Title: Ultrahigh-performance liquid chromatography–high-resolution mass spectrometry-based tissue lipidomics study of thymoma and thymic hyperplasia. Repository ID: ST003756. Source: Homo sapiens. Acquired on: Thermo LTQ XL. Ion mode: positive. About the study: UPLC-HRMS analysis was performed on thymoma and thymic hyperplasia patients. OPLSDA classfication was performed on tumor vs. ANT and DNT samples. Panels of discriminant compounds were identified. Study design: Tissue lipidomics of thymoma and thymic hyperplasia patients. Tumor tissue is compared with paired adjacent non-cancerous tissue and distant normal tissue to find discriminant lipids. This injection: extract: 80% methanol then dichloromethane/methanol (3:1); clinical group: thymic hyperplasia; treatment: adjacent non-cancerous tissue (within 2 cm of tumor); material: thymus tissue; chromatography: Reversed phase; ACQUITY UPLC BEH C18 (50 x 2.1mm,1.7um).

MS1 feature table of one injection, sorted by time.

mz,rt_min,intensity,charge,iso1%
223.148,5.55,7.3e3,-,-
150.112,5.55,5.2e3,-,-
312.929,5.55,4.4e3,-,-
267.982,5.57,2.0e4,-,-
806.595,5.57,9.4e3,-,-
806.537,5.57,7.4e3,1,55
494.563,5.57,7.0e3,1,41
198.688,5.57,4.8e3,-,-
518.913,5.57,3.8e3,-,-
221.060,5.59,7.9e3,-,-
198.686,5.59,4.6e3,-,-
374.362,5.59,4.5e3,-,-
494.968,5.59,4.3e3,-,-
584.559,5.60,3.7e4,1,29
251.143,5.60,7.7e3,-,-
196.811,5.60,6.9e3,-,-
738.504,5.62,1.2e4,1,46
756.531,5.62,4.6e3,-,-
756.586,5.62,4.3e3,-,-
771.563,5.64,4.9e4,1,36
654.564,5.64,2.1e4,1,37
784.546,5.64,4.9e3,-,-
324.216,5.66,3.1e4,-,-
626.533,5.66,8.8e3,1,30
783.559,5.66,8.8e3,-,-
703.572,5.66,7.3e3,-,-
790.556,5.67,6.0e3,1,41
196.816,5.67,5.7e3,-,-
836.562,5.67,3.9e3,1,72
780.519,5.69,3.7e3,-,-
682.359,5.71,5.0e3,-,-
905.591,5.71,4.8e3,-,-
374.361,5.71,4.6e3,-,-
680.580,5.73,1.5e4,1,39
466.532,5.73,1.1e4,1,33
652.548,5.73,6.5e3,1,48
545.458,5.73,6.2e3,-,-
386.377,5.73,6.1e3,-,-
686.584,5.73,4.7e3,-,-
145.169,5.75,6.7e4,-,-
852.556,5.75,6.3e3,-,-
470.418,5.75,5.3e3,-,-
721.583,5.77,1.2e4,1,37
132.101,5.78,6.3e4,-,-
100.288,5.80,7.2e3,-,-
682.596,5.80,6.4e3,-,-
930.603,5.80,4.4e3,1,61
556.564,5.82,2.7e4,1,28
205.085,5.88,4.7e3,-,-
273.493,5.88,4.3e3,-,-
540.505,5.90,1.0e4,1,32
196.806,5.90,6.7e3,-,-
764.519,5.91,1.9e4,1,47
714.503,5.91,9.8e3,-,-
712.600,5.91,4.6e3,-,-
541.551,5.93,1.0e4,-,-
135.135,5.93,4.6e3,-,-
228.149,5.93,4.5e3,-,-
566.548,5.95,1.3e4,-,-
756.588,5.95,3.7e3,1,58
782.599,5.95,3.7e3,1,45
540.573,5.97,6.6e3,1,38
540.589,5.97,3.8e3,-,-
852.555,5.99,1.0e4,1,43
768.550,6.00,4.3e3,-,-
738.504,6.04,1.6e4,1,37
668.558,6.06,7.4e3,1,46
196.811,6.06,6.6e3,-,-
567.551,6.06,3.8e3,-,-
610.553,6.08,3.1e4,1,29
719.567,6.08,2.4e4,1,40
536.209,6.08,6.0e3,-,-
564.194,6.09,4.7e4,1,25
658.538,6.09,4.5e4,1,37
630.506,6.09,2.5e4,1,33
878.572,6.09,1.9e4,1,50
537.179,6.11,9.6e3,1,50
537.185,6.11,9.2e3,1,52
656.579,6.11,6.5e3,-,-
198.681,6.11,4.1e3,-,-
134.043,6.11,3.7e3,-,-
540.158,6.13,4.7e4,1,5
541.155,6.13,6.3e3,-,-
654.563,6.13,5.2e3,-,-
536.125,6.15,6.3e3,-,-
111.091,6.16,6.4e4,-,-
240.268,6.16,6.3e4,1,8
283.299,6.16,1.5e4,1,15
536.204,6.16,5.1e3,-,-
198.683,6.16,4.2e3,-,-
536.116,6.16,4.0e3,-,-
631.493,6.18,7.0e3,1,37
241.252,6.20,1.6e4,1,12
760.509,6.20,1.6e4,1,54
273.493,6.20,4.2e3,-,-
680.579,6.20,3.8e3,1,47
744.257,6.22,6.8e3,1,63
632.606,6.22,4.4e3,1,41
309.314,6.22,3.8e3,-,-
572.486,6.26,3.3e4,1,32
544.454,6.26,2.1e4,-,-
266.284,6.26,8.8e3,1,21
118.086,6.27,7.2e4,-,-
744.551,6.29,2.1e4,1,48
113.070,6.29,5.0e3,-,-
878.615,6.29,4.1e3,-,-
714.505,6.31,4.4e4,1,31
760.198,6.31,2.1e4,1,55
686.553,6.31,4.3e3,-,-
788.228,6.33,5.6e3,1,57
1024.673,6.35,2.1e4,1,65
1041.700,6.35,4.9e3,1,45
576.548,6.37,5.2e4,1,32
740.520,6.37,3.5e4,1,38
770.566,6.37,1.7e4,1,34
660.637,6.37,1.5e4,1,42
858.596,6.41,5.7e3,1,55
111.091,6.42,6.3e4,-,-
582.506,6.42,6.4e3,1,44
555.543,6.52,7.1e3,1,36
510.486,6.54,2.6e4,1,23
602.563,6.55,1.1e4,1,35
703.449,6.57,8.2e3,1,40
704.547,6.59,1.8e4,-,-
703.689,6.59,8.1e3,1,45
703.664,6.59,8.0e3,1,45
703.700,6.59,7.0e3,1,33
1066.833,6.59,4.5e3,2,161
716.552,6.61,7.8e3,-,-
745.539,6.61,4.7e3,1,39
703.846,6.61,4.3e3,-,-
703.812,6.61,3.7e3,-,-
725.553,6.62,3.7e4,1,39
715.549,6.62,1.7e4,2,91
175.896,6.62,9.8e3,-,-
176.146,6.62,4.6e3,-,-
766.537,6.62,4.1e3,-,-
773.536,6.64,6.8e4,1,34
196.809,6.64,8.2e3,-,-
766.571,6.64,6.8e3,1,50
685.562,6.64,5.3e3,-,-
776.576,6.64,5.0e3,-,-
794.746,6.64,3.9e3,-,-
703.616,6.66,1.9e4,1,49
703.526,6.66,1.8e4,1,54
704.608,6.66,1.7e4,1,25
703.630,6.66,1.7e4,1,49
703.485,6.66,9.1e3,1,53
703.671,6.66,8.9e3,1,50
704.529,6.66,8.3e3,-,-
907.514,6.66,8.0e3,1,65
841.521,6.66,7.5e3,1,54
704.651,6.66,5.8e3,-,-
184.073,6.66,4.0e3,-,-
703.546,6.68,4.1e4,-,-
792.585,6.68,6.4e3,1,46
273.493,6.68,5.7e3,-,-
704.479,6.68,4.8e3,-,-
198.691,6.68,4.7e3,-,-
703.534,6.69,1.8e4,-,-
862.621,6.71,2.7e4,1,50
764.520,6.73,4.4e4,1,39
786.523,6.73,1.3e4,1,47
518.489,6.73,5.5e3,-,-
707.556,6.73,5.1e3,-,-
682.574,6.73,3.8e3,-,-
581.560,6.75,4.2e4,1,29
196.808,6.75,8.7e3,-,-
700.233,6.75,5.4e3,1,64
198.685,6.75,5.4e3,-,-
732.458,6.75,4.2e3,-,-
732.612,6.76,7.1e3,-,-
732.520,6.78,1.4e4,1,44
783.529,6.78,9.4e3,1,33
782.468,6.78,7.0e3,-,-
732.465,6.78,4.5e3,-,-
794.734,6.78,4.3e3,-,-
732.634,6.78,4.1e3,-,-
755.049,6.78,4.0e3,2,85
782.662,6.80,8.3e3,1,48
716.564,6.80,7.7e3,1,56
782.437,6.80,5.1e3,1,55
848.518,6.80,4.7e3,1,70
183.140,6.80,4.2e3,-,-
898.533,6.81,8.6e3,1,59
790.534,6.83,1.6e4,1,46
195.895,6.83,3.8e3,-,-
783.472,6.83,3.8e3,-,-
808.547,6.85,8.1e3,1,53
195.644,6.85,7.7e3,-,-
754.533,6.85,7.2e3,1,42
794.741,6.85,3.9e3,-,-
732.473,6.85,3.8e3,1,54
820.521,6.85,3.7e3,-,-
966.520,6.85,3.7e3,-,-
782.598,6.86,2.5e4,1,50
782.503,6.86,1.3e4,1,44
782.629,6.86,1.3e4,1,47
783.601,6.86,1.2e4,-,-
804.547,6.86,1.2e4,1,66
732.528,6.86,1.1e4,-,-
196.808,6.86,9.5e3,-,-
808.557,6.86,8.8e3,-,-
808.621,6.86,7.1e3,-,-
782.490,6.86,6.3e3,-,-
198.690,6.86,4.3e3,-,-
782.545,6.88,2.5e4,-,-
784.552,6.88,4.0e3,-,-
782.423,6.88,3.9e3,-,-
429.074,6.90,3.8e3,-,-
830.562,6.93,5.8e3,1,54
661.525,6.93,5.5e3,-,-
808.635,6.93,4.5e3,1,54
834.597,6.95,7.0e4,1,42
925.267,6.95,1.5e4,1,67
608.522,6.95,1.2e4,1,40
742.572,6.95,1.1e4,1,36
580.491,6.95,8.2e3,1,42
730.535,6.95,4.1e3,1,51
924.266,6.97,1.5e4,-,-
952.296,6.97,1.1e4,1,93
684.553,6.97,7.4e3,-,-
656.521,6.97,5.5e3,1,41
494.563,6.97,4.7e3,1,50
568.563,6.97,3.9e3,-,-
768.586,6.98,7.9e3,1,49
573.490,6.98,3.8e3,-,-
131.117,6.98,3.7e3,-,-
658.621,7.00,4.0e3,-,-
709.512,7.04,8.8e3,1,35
634.538,7.06,4.2e4,1,36
606.507,7.06,3.6e4,1,35
773.576,7.06,5.7e3,1,56
159.149,7.07,4.7e3,-,-
758.516,7.11,2.7e4,-,-
1008.513,7.11,5.7e3,-,-
758.915,7.12,5.9e3,3,86
758.465,7.14,2.1e4,-,-
758.709,7.14,2.1e4,1,49
758.449,7.14,1.9e4,1,55
758.442,7.14,1.7e4,3,83
758.741,7.14,1.5e4,1,42
759.505,7.14,1.3e4,1,60
758.386,7.14,1.2e4,3,127
198.688,7.14,8.0e3,-,-
757.571,7.14,7.1e3,-,-
759.353,7.14,6.7e3,3,127
429.083,7.14,6.3e3,-,-
794.743,7.14,5.5e3,-,-
760.475,7.14,4.7e3,-,-
758.188,7.14,4.3e3,-,-
918.561,7.14,4.2e3,-,-
828.043,7.14,4.0e3,-,-
874.534,7.16,3.7e4,1,51
196.810,7.16,1.6e4,-,-
189.770,7.16,1.3e4,-,-
758.338,7.16,1.2e4,2,79
758.779,7.16,1.2e4,1,50
758.811,7.16,1.1e4,1,58
836.602,7.16,8.8e3,-,-
769.554,7.16,8.1e3,2,141
759.807,7.16,6.4e3,1,69
758.901,7.16,5.9e3,2,118
758.946,7.16,5.8e3,-,-
758.124,7.16,5.7e3,-,-
759.024,7.16,5.3e3,3,131
759.797,7.16,5.2e3,-,-
760.909,7.16,4.9e3,-,-
758.157,7.16,4.8e3,-,-
759.193,7.16,4.6e3,-,-
759.138,7.16,4.4e3,-,-
797.525,7.16,4.0e3,-,-
965.597,7.16,3.9e3,-,-
780.547,7.17,5.5e4,1,40
189.644,7.17,2.5e4,2,17
283.741,7.17,1.6e4,-,-
189.895,7.17,1.2e4,-,-
793.546,7.17,1.2e4,2,83
758.282,7.17,1.1e4,2,83
758.298,7.17,1.1e4,2,103
758.329,7.17,1.0e4,2,111
758.851,7.17,9.9e3,2,70
759.423,7.17,8.7e3,3,71
758.234,7.17,8.1e3,1,63
1158.832,7.17,7.2e3,1,52
429.075,7.17,7.1e3,-,-
758.178,7.17,7.0e3,1,78
758.922,7.17,6.8e3,3,103
758.964,7.17,6.7e3,3,72
758.930,7.17,6.5e3,3,71
758.164,7.17,6.0e3,-,-
760.987,7.17,5.9e3,-,-
758.938,7.17,5.8e3,3,78
758.212,7.17,5.6e3,-,-
168.572,7.17,5.3e3,-,-
168.461,7.17,5.1e3,-,-
757.662,7.17,4.8e3,2,127
758.052,7.17,4.7e3,-,-
752.540,7.17,4.6e3,-,-
759.124,7.17,4.5e3,-,-
842.518,7.17,4.2e3,-,-
196.729,7.17,3.9e3,-,-
759.536,7.19,6.7e4,1,26
759.476,7.19,1.7e4,-,-
837.543,7.19,1.3e4,-,-
758.819,7.19,1.1e4,1,36
759.447,7.19,1.1e4,1,30
846.539,7.19,1.0e4,1,56
198.690,7.19,1.0e4,-,-
758.882,7.19,9.2e3,2,77
759.432,7.19,9.0e3,2,46
758.290,7.19,7.9e3,2,136
914.526,7.19,7.6e3,-,-
761.002,7.19,7.3e3,1,52
759.013,7.19,7.0e3,-,-
758.250,7.19,6.9e3,2,145
1172.334,7.19,6.2e3,2,132
965.414,7.19,5.8e3,-,-
198.684,7.19,5.6e3,-,-
758.198,7.19,5.5e3,-,-
758.116,7.19,5.3e3,-,-
617.867,7.19,5.3e3,-,-
761.306,7.19,5.1e3,-,-
860.611,7.19,5.1e3,1,46
813.544,7.19,4.9e3,-,-
617.559,7.19,4.7e3,-,-
764.672,7.19,4.2e3,-,-
778.040,7.19,4.1e3,-,-
758.026,7.19,4.0e3,-,-
758.654,7.20,3.3e4,1,54
758.478,7.20,3.1e4,1,37
758.668,7.20,2.9e4,1,52
196.808,7.20,1.6e4,-,-
758.870,7.20,1.4e4,1,44
564.532,7.20,1.2e4,-,-
758.272,7.20,9.3e3,1,49
758.227,7.20,9.0e3,1,43
198.692,7.20,8.2e3,-,-
758.260,7.20,7.9e3,2,122
758.985,7.20,7.8e3,2,147
758.145,7.20,7.1e3,-,-
758.086,7.20,6.6e3,1,76
758.243,7.20,6.2e3,1,60
759.912,7.20,5.9e3,3,81
759.001,7.20,5.6e3,3,99
758.133,7.20,5.1e3,-,-
759.858,7.20,4.1e3,-,-
759.946,7.20,3.7e3,2,90
758.627,7.22,4.7e4,1,54
198.695,7.22,1.1e4,-,-
273.493,7.22,1.1e4,-,-
942.521,7.22,1.0e4,1,83
759.689,7.22,9.4e3,-,-
759.720,7.22,8.7e3,-,-
759.462,7.22,8.7e3,-,-
784.505,7.22,8.4e3,-,-
794.768,7.22,7.5e3,-,-
759.064,7.22,6.2e3,3,113
758.993,7.22,5.9e3,-,-
758.072,7.22,5.8e3,3,206
759.839,7.22,5.7e3,-,-
759.207,7.22,5.3e3,-,-
759.316,7.22,4.6e3,-,-
315.240,7.22,4.5e3,-,-
770.558,7.22,4.2e3,-,-
888.586,7.22,4.2e3,-,-
783.066,7.22,4.1e3,-,-
241.356,7.22,4.0e3,-,-
1185.835,7.22,4.0e3,-,-
700.570,7.23,4.1e4,1,45
758.415,7.23,1.7e4,1,46
796.520,7.23,7.4e3,-,-
937.603,7.23,6.3e3,-,-
760.391,7.23,4.3e3,-,-
784.555,7.25,3.0e4,-,-
836.539,7.25,2.8e4,-,-
759.619,7.25,2.4e4,-,-
784.544,7.25,2.2e4,1,51
717.589,7.25,1.3e4,1,43
760.547,7.25,9.8e3,-,-
758.320,7.25,8.1e3,2,93
758.306,7.25,7.7e3,2,107
198.699,7.25,6.3e3,-,-
565.536,7.25,5.6e3,-,-
759.148,7.25,4.8e3,-,-
192.855,7.25,4.5e3,-,-
784.420,7.25,3.8e3,-,-
759.657,7.27,1.0e4,-,-
784.668,7.27,6.4e3,-,-
784.708,7.27,6.3e3,-,-
784.488,7.27,5.2e3,-,-
838.544,7.27,4.0e3,-,-
758.676,7.28,2.0e4,-,-
758.369,7.28,9.8e3,-,-
523.598,7.28,4.1e3,-,-
196.148,7.30,7.3e3,-,-
196.399,7.30,3.8e3,-,-
784.632,7.33,1.5e4,1,36
806.563,7.33,1.2e4,1,56
784.530,7.33,1.1e4,-,-
